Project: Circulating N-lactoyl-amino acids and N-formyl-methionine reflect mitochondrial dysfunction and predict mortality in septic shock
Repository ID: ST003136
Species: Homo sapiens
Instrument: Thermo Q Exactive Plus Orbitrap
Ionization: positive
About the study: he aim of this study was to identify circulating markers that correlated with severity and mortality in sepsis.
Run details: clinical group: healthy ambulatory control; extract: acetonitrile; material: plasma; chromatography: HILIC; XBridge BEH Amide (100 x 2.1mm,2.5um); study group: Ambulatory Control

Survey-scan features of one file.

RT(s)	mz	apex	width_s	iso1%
274	147.076	3.7e4	27	-
274	197.053	3.7e4	6	-
274	105.037	3.6e4	5	-
274	188.035	3.4e4	5	-
274	154.086	3.3e4	11	-
274	289.071	3.0e4	6	-
275	246.095	3.7e5	5	-
275	228.117	2.4e5	6	-
275	306.001	2.0e5	10	-
275	195.113	1.2e5	6	-
275	224.113	1.1e5	5	-
275	433.071	8.8e4	6	-
275	302.196	8.4e4	6	-
275	267.956	5.4e4	6	-
276	254.138	2.5e5	6	-
276	251.981	1.9e5	8	-
276	196.985	1.8e5	6	-
276	104.072	1.4e5	10	-
276	104.119	1.0e5	11	-
276	209.996	8.8e4	6	-
276	253.977	6.5e4	7	-
277	335.217	1.7e5	5	-
277	350.121	1.5e5	14	-
277	258.144	1.5e5	6	-
277	356.141	1.4e5	14	-
277	275.196	8.1e4	5	-
277	389.131	7.8e4	11	-
277	367.149	6.4e4	5	-
279	328.139	2.7e5	8	-
279	128.953	2.7e5	7	-
279	334.158	2.2e5	8	-
279	182.058	9.0e4	6	-
279	107.967	8.8e4	6	-
279	113.071	6.4e4	94	-
280	273.121	7.6e5	6	-
280	317.207	3.6e5	6	-
280	260.149	3.4e5	6	-
280	236.162	3.3e5	6	-
280	453.223	1.9e5	7	-
280	249.181	1.3e5	6	-
280	373.169	1.0e5	5	-
280	262.177	7.9e4	6	-
280	71.161	3.7e4	7	-
281	144.108	3.5e5	8	-
281	144.159	7.1e4	7	-
281	339.037	6.9e4	6	-
281	189.069	6.5e4	7	-
281	73.088	5.7e4	7	-
282	88.076	4.3e5	7	-
282	490.990	2.4e5	4	-
282	145.099	2.2e5	8	-
282	118.104	1.9e5	11	-
282	118.074	1.9e5	6	-
282	145.108	1.3e5	7	-
282	118.107	1.2e5	10	-
282	118.049	7.4e4	12	-
284	433.031	6.1e5	8	-
284	178.086	5.7e5	7	-
284	427.023	4.1e5	8	-
284	449.005	1.6e5	8	-
284	98.096	1.5e5	6	-
284	199.101	1.0e5	5	-
284	73.076	5.9e4	17	-
285	244.079	3.8e5	7	-
285	182.071	3.3e5	7	-
285	177.134	2.7e5	7	-
285	233.063	1.5e5	9	-
285	104.114	1.4e5	12	-
285	643.379	1.2e5	5	-
285	104.095	1.1e5	4	-
285	648.335	8.9e4	5	-
286	94.065	8.7e5	6	8
286	175.108	5.2e5	8	-
286	843.074	1.5e5	7	-
286	126.066	1.4e5	6	-
286	636.087	1.3e5	6	-
286	258.108	1.1e5	5	-
286	206.028	7.8e4	6	-
286	115.087	4.5e4	12	-
287	204.063	8.9e5	7	11
287	118.065	7.2e5	6	8
287	228.010	7.0e5	9	-
287	105.104	5.2e5	9	-
287	121.065	4.9e5	7	-
287	183.078	3.7e5	7	-
287	799.110	3.7e5	7	28
287	134.060	3.1e5	8	-
287	107.049	2.8e5	5	-
287	392.112	2.2e5	6	-
287	137.060	2.0e5	6	-
287	103.054	1.9e5	6	-
287	243.984	1.9e5	7	-
287	612.139	1.7e5	6	-
287	150.055	1.5e5	6	-
287	638.051	1.1e5	6	-
287	634.120	1.0e5	5	-
287	109.065	9.9e4	7	-
287	185.004	9.6e4	6	-
287	431.066	9.6e4	7	-
287	408.086	9.2e4	5	-
287	363.155	9.2e4	5	-
287	323.000	6.9e4	7	-
287	103.050	5.6e4	14	-
287	206.081	4.7e4	6	-
287	815.083	4.6e4	5	-
288	95.049	9.2e5	7	6
288	307.026	4.1e5	8	-
288	134.118	2.3e5	12	-
288	241.154	2.2e5	7	-
288	286.128	1.7e5	7	-
288	255.134	1.6e5	5	-
288	260.160	1.4e5	5	-
288	495.075	1.2e5	7	-
288	616.069	1.2e5	7	-
288	349.073	1.2e5	7	-
288	220.037	1.1e5	7	-
288	277.116	1.1e5	5	-
288	246.095	1.0e5	6	-
288	164.070	1.0e5	5	-
288	242.019	9.6e4	7	-
288	494.078	8.3e4	5	-
288	221.075	7.7e4	7	-
288	282.142	7.1e4	5	-
288	194.045	7.1e4	9	-
288	197.053	6.8e4	14	-
288	197.103	6.1e4	6	-
288	385.003	5.6e4	6	-
288	520.111	4.8e4	5	-
288	214.089	4.6e4	13	-
288	329.005	4.5e4	8	-
289	391.101	4.0e5	7	-
289	176.011	2.4e5	6	-
289	408.073	1.5e5	5	-
289	93.057	1.4e5	6	-
289	204.056	1.3e5	8	-
289	306.030	1.2e5	8	-
289	245.948	1.2e5	5	-
289	152.070	8.9e4	19	-
289	241.079	8.3e4	5	-
289	348.068	7.9e4	9	-
289	101.071	6.9e4	13	-
289	216.027	6.0e4	7	-
289	127.087	5.3e4	13	-
291	196.023	6.1e5	7	-
291	316.982	4.8e5	4	-
291	508.197	2.6e5	8	33
291	162.050	2.1e5	7	-
291	185.960	2.0e5	4	-
291	407.075	1.3e5	7	-
291	259.094	1.3e5	11	-
291	390.105	1.3e5	6	-
291	92.049	8.8e4	6	-
291	279.159	4.6e4	15	-
292	136.043	5.3e5	7	-
292	157.097	2.9e5	7	-
292	307.095	2.4e5	5	-
292	115.061	1.4e5	9	-
292	201.984	1.3e5	7	-
292	482.522	1.2e5	5	-
292	786.598	8.0e4	18	62
292	96.081	7.4e4	7	-
292	89.071	6.9e4	15	-
293	188.103	8.8e5	7	7
293	122.081	7.0e5	14	-
293	119.083	6.9e5	7	-
293	74.024	5.9e5	6	-
293	273.018	4.3e5	9	-
293	155.081	4.3e5	6	-
293	758.569	2.2e5	9	-
293	670.044	2.1e5	8	-
293	98.035	1.8e5	11	-
293	659.053	1.7e5	5	60
293	782.569	1.7e5	8	-
293	534.038	1.6e5	6	-
293	73.078	1.6e5	7	-
293	607.537	1.4e5	6	-
293	557.125	1.3e5	5	-
293	137.027	1.2e5	5	-
293	354.191	1.1e5	5	-
293	732.551	9.1e4	6	-
293	237.087	8.8e4	6	-
293	337.142	7.3e4	6	-
293	784.581	7.2e4	18	-
293	245.124	6.7e4	11	-
293	194.102	5.6e4	8	-
293	199.180	5.1e4	46	-
293	217.118	5.0e4	7	-
293	73.028	4.7e4	6	-
293	392.287	3.7e4	11	-
294	108.011	8.4e5	6	-
294	493.130	8.3e5	5	15
294	80.049	5.6e5	58	-
294	127.021	4.7e5	6	-
294	618.144	4.0e5	5	15
294	212.103	3.9e5	6	-
294	130.050	3.8e5	7	-
294	218.150	3.5e5	6	-
294	585.555	3.2e5	6	42
294	501.065	3.2e5	6	-
294	648.062	2.9e5	6	34
